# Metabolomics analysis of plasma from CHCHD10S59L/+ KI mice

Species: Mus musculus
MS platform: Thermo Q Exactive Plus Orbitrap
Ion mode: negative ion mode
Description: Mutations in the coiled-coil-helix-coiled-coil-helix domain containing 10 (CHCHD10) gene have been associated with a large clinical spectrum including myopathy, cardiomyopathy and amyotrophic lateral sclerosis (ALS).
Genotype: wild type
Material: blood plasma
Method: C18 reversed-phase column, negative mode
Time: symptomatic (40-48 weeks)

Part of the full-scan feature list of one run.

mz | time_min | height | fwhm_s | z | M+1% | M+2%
417.341 | 15.53 | 4.7e5 | 31 | 1 | 28 | -
866.557 | 15.53 | 2.0e5 | 7 | 1 | 59 | -
862.583 | 15.54 | 1.0e6 | 5 | 1 | 52 | 17
465.305 | 15.55 | 3.6e5 | 68 | - | - | -
840.541 | 15.55 | 1.7e5 | 4 | 1 | 57 | -
667.063 | 15.55 | 4.7e5 | 61 | - | - | -
844.572 | 15.56 | 4.8e5 | 6 | 1 | 48 | -
114.989 | 15.57 | 2.1e5 | 4 | - | - | -
130.983 | 15.60 | 1.6e5 | 6 | - | - | -
667.480 | 15.61 | 3.1e5 | 5 | 1 | 54 | -
311.296 | 15.61 | 1.7e5 | 2 | 1 | 29 | -
114.989 | 15.62 | 2.0e5 | 3 | - | - | -
100.932 | 15.63 | 2.1e5 | 3 | - | - | -
92.928 | 15.65 | 1.8e5 | 57 | - | - | -
689.501 | 15.67 | 2.8e5 | 2 | 1 | 44 | -
472.232 | 15.68 | 2.2e5 | 12 | 1 | 35 | -
443.230 | 15.68 | 1.8e5 | 14 | 1 | 34 | -
861.571 | 15.69 | 6.8e5 | 8 | - | - | -
100.932 | 15.69 | 3.9e5 | 4 | - | - | -
337.312 | 15.69 | 1.6e5 | 2 | - | - | -
114.933 | 15.69 | 4.2e5 | 13 | - | - | -
114.989 | 15.70 | 1.7e5 | 4 | - | - | -
817.545 | 15.70 | 8.8e5 | 11 | - | - | -
693.496 | 15.71 | 2.3e5 | 5 | 1 | 44 | -
459.380 | 15.73 | 2.9e5 | 8 | - | - | -
362.238 | 15.75 | 4.1e5 | 29 | - | - | -
621.438 | 15.75 | 3.4e5 | 2 | 1 | 44 | 14
114.989 | 15.76 | 1.7e5 | 2 | - | - | -
90.932 | 15.77 | 4.0e5 | 42 | - | - | -
114.933 | 15.78 | 4.1e5 | 2 | - | - | -
100.925 | 15.78 | 4.9e5 | 16 | - | - | -
842.557 | 15.80 | 5.4e5 | 12 | 1 | 43 | -
114.989 | 15.81 | 1.6e5 | 2 | - | - | -
115.906 | 15.82 | 2.7e5 | 2 | - | - | -
499.294 | 15.82 | 2.0e5 | 15 | - | - | -
114.989 | 15.83 | 1.7e5 | 6 | - | - | -
846.588 | 15.87 | 8.2e5 | 7 | 1 | 46 | -
498.290 | 15.90 | 6.0e5 | 17 | - | - | -
537.386 | 15.90 | 1.6e5 | 34 | - | - | -
114.933 | 15.90 | 4.4e5 | 25 | - | - | -
115.906 | 15.90 | 2.7e5 | 2 | - | - | -
338.209 | 15.92 | 3.5e5 | 28 | - | - | -
187.097 | 15.92 | 3.0e5 | 2 | - | - | -
802.562 | 15.93 | 2.5e5 | 25 | - | - | -
117.924 | 15.94 | 4.7e5 | 41 | - | - | -
130.983 | 15.94 | 2.1e5 | 21 | - | - | -
100.932 | 15.95 | 2.3e5 | 21 | - | - | -
114.989 | 15.95 | 1.8e5 | 3 | - | - | -
405.193 | 15.97 | 2.8e5 | 26 | 1 | 20 | -
744.564 | 15.98 | 2.0e5 | 2 | 1 | 48 | -
114.989 | 16.00 | 1.8e5 | 7 | - | - | -
819.560 | 16.03 | 2.5e5 | 14 | - | - | -
746.555 | 16.03 | 3.0e5 | 7 | 1 | 29 | -
115.907 | 16.03 | 2.7e5 | 2 | - | - | -
745.552 | 16.04 | 6.7e5 | 8 | - | - | -
146.923 | 16.05 | 1.6e5 | 9 | - | - | -
90.932 | 16.09 | 4.5e5 | 13 | - | - | -
100.925 | 16.11 | 5.7e5 | 12 | - | - | -
133.922 | 16.11 | 1.9e5 | 24 | - | - | -
536.389 | 16.12 | 6.4e5 | 68 | - | - | -
537.386 | 16.13 | 1.8e5 | 18 | - | - | -
844.572 | 16.16 | 6.4e5 | 13 | 1 | 53 | -
100.932 | 16.16 | 2.4e5 | 4 | - | - | -
130.983 | 16.22 | 2.8e5 | 25 | - | - | -
173.925 | 16.23 | 5.9e5 | 70 | - | - | -
391.226 | 16.25 | 2.0e5 | 21 | - | - | -
100.925 | 16.25 | 5.4e5 | 9 | - | - | -
114.933 | 16.26 | 3.8e5 | 5 | - | - | -
511.328 | 16.26 | 1.9e5 | 23 | - | - | -
114.933 | 16.30 | 3.6e5 | 5 | - | - | -
601.412 | 16.30 | 2.1e5 | 3 | 1 | 46 | -
92.928 | 16.31 | 2.1e5 | 19 | - | - | -
556.309 | 16.31 | 1.9e5 | 2 | - | - | -
90.932 | 16.31 | 4.2e5 | 11 | - | - | -
848.546 | 16.32 | 2.3e5 | 5 | - | - | -
146.960 | 16.32 | 5.2e5 | 52 | - | - | -
747.567 | 16.34 | 6.1e5 | 3 | 1 | 55 | -
217.952 | 16.34 | 7.0e5 | 57 | - | - | -
173.962 | 16.34 | 3.0e5 | 50 | - | - | -
824.547 | 16.34 | 2.2e5 | 3 | 1 | 64 | -
376.928 | 16.35 | 3.9e5 | 4 | 1 | 29 | -
232.931 | 16.36 | 1.8e5 | 23 | - | - | -
668.459 | 16.37 | 2.8e5 | 2 | 1 | 47 | -
97.930 | 16.38 | 3.0e5 | 1 | - | - | -
582.511 | 16.38 | 7.0e5 | 2 | 1 | 42 | 7
100.932 | 16.38 | 6.3e5 | 1 | - | - | -
114.989 | 16.38 | 2.5e5 | 5 | - | - | -
221.947 | 16.39 | 9.0e5 | 2 | - | - | -
100.925 | 16.39 | 8.7e5 | 2 | - | - | -
535.386 | 16.39 | 8.0e5 | 3 | 1 | 37 | 11
114.933 | 16.39 | 7.2e5 | 2 | - | - | -
265.148 | 16.39 | 5.3e5 | 2 | 1 | 16 | -
133.923 | 16.39 | 5.3e5 | 2 | - | - | -
425.259 | 16.39 | 4.9e5 | 2 | 1 | 20 | -
293.180 | 16.39 | 4.6e5 | 2 | - | - | -
61.987 | 16.39 | 4.0e5 | 2 | - | - | -
145.923 | 16.39 | 3.8e5 | 3 | - | - | -
309.175 | 16.39 | 3.2e5 | 2 | - | - | -
101.923 | 16.39 | 3.1e5 | 2 | - | - | -
355.159 | 16.39 | 2.5e5 | 3 | - | - | -
383.190 | 16.39 | 2.4e5 | 3 | 1 | 32 | -
134.894 | 16.39 | 2.4e5 | 4 | - | - | -
99.005 | 16.39 | 2.3e5 | 2 | - | - | -
353.201 | 16.39 | 2.2e5 | 2 | - | - | -
71.012 | 16.39 | 2.0e5 | 3 | - | - | -
207.967 | 16.39 | 1.9e5 | 1 | - | - | -
311.169 | 16.39 | 1.8e5 | 2 | - | - | -
171.946 | 16.39 | 1.8e5 | 3 | - | - | -
449.220 | 16.39 | 1.8e5 | 2 | - | - | -
397.227 | 16.39 | 1.7e5 | 2 | - | - | -
307.196 | 16.39 | 1.7e5 | 2 | - | - | -
789.852 | 16.39 | 1.6e5 | 3 | - | - | -
351.252 | 16.39 | 1.6e5 | 1 | - | - | -
281.143 | 16.39 | 5.8e5 | 2 | 1 | 14 | -
110.975 | 16.39 | 5.3e5 | 2 | - | - | -
738.533 | 16.39 | 5.2e5 | 2 | 1 | 46 | -
500.297 | 16.39 | 2.8e5 | 2 | 1 | 26 | -
667.459 | 16.39 | 2.7e5 | 1 | - | - | -
112.972 | 16.39 | 2.2e5 | 3 | - | - | -
679.517 | 16.39 | 2.0e5 | 2 | - | - | -
465.305 | 16.39 | 1.9e5 | 2 | - | - | -
142.928 | 16.39 | 1.7e5 | 3 | - | - | -
575.455 | 16.39 | 1.6e5 | 2 | - | - | -
697.469 | 16.40 | 5.0e5 | 2 | 1 | 48 | 14
157.011 | 16.40 | 2.3e5 | 2 | - | - | -
483.279 | 16.40 | 2.3e5 | 2 | - | - | -
562.297 | 16.40 | 2.1e5 | 2 | - | - | -
694.636 | 16.40 | 2.0e5 | 2 | 1 | 48 | -
210.113 | 16.40 | 1.6e5 | 3 | - | - | -
528.277 | 16.40 | 1.7e5 | 3 | - | - | -
146.960 | 16.43 | 4.0e5 | 1 | - | - | -
627.500 | 16.47 | 6.2e5 | 3 | 1 | 49 | -
673.506 | 16.47 | 7.9e5 | 3 | 1 | 53 | -
